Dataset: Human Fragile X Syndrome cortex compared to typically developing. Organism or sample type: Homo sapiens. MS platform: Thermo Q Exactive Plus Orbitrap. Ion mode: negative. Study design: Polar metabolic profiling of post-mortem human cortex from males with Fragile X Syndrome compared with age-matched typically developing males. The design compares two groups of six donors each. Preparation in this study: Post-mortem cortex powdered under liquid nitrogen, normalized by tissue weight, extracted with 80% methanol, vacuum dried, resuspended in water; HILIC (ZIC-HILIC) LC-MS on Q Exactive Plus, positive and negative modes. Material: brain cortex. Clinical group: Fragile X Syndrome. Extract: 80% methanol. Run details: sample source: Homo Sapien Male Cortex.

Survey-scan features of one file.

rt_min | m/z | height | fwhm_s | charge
6.30 | 215.067 | 3.4e4 | 22 | -
6.30 | 199.133 | 3.1e4 | 74 | -
6.30 | 132.867 | 3.0e4 | 10 | -
6.33 | 121.028 | 3.0e5 | 9 | -
6.33 | 317.019 | 6.7e4 | 17 | -
6.33 | 122.975 | 4.4e4 | 12 | -
6.33 | 188.939 | 3.9e4 | 25 | -
6.33 | 174.954 | 3.9e4 | 32 | -
6.33 | 298.957 | 3.8e4 | 20 | -
6.33 | 185.117 | 3.7e4 | 10 | -
6.33 | 272.972 | 3.6e4 | 12 | -
6.33 | 162.959 | 3.0e4 | 26 | -
6.35 | 158.045 | 2.2e5 | 19 | -
6.35 | 106.980 | 2.1e5 | 15 | -
6.35 | 125.990 | 1.0e5 | 16 | -
6.35 | 185.042 | 5.7e4 | 16 | -
6.35 | 146.081 | 5.4e4 | 17 | -
6.35 | 194.939 | 5.4e4 | 22 | -
6.35 | 267.098 | 5.2e4 | 52 | -
6.35 | 369.061 | 3.9e4 | 13 | -
6.35 | 327.130 | 3.5e4 | 12 | -
6.35 | 191.044 | 3.4e4 | 12 | -
6.35 | 206.046 | 3.3e4 | 23 | -
6.35 | 222.098 | 2.9e4 | 4 | -
6.38 | 189.087 | 2.5e5 | 32 | -
6.38 | 223.028 | 1.2e5 | 14 | -
6.38 | 155.045 | 8.8e4 | 28 | -
6.38 | 113.023 | 7.8e4 | 23 | -
6.38 | 124.995 | 6.9e4 | 16 | -
6.38 | 376.934 | 5.9e4 | 16 | 1
6.38 | 155.946 | 3.4e4 | 30 | -
6.38 | 225.035 | 3.3e4 | 12 | -
6.38 | 265.044 | 3.2e4 | 15 | -
6.40 | 71.012 | 8.4e4 | 9 | -
6.40 | 96.044 | 4.5e4 | 23 | -
6.40 | 215.067 | 3.1e4 | 9 | -
6.40 | 286.189 | 3.0e4 | 27 | -
6.40 | 244.065 | 8.8e4 | 19 | -
6.42 | 117.055 | 2.9e4 | 35 | -
6.43 | 277.025 | 2.7e5 | 12 | 1
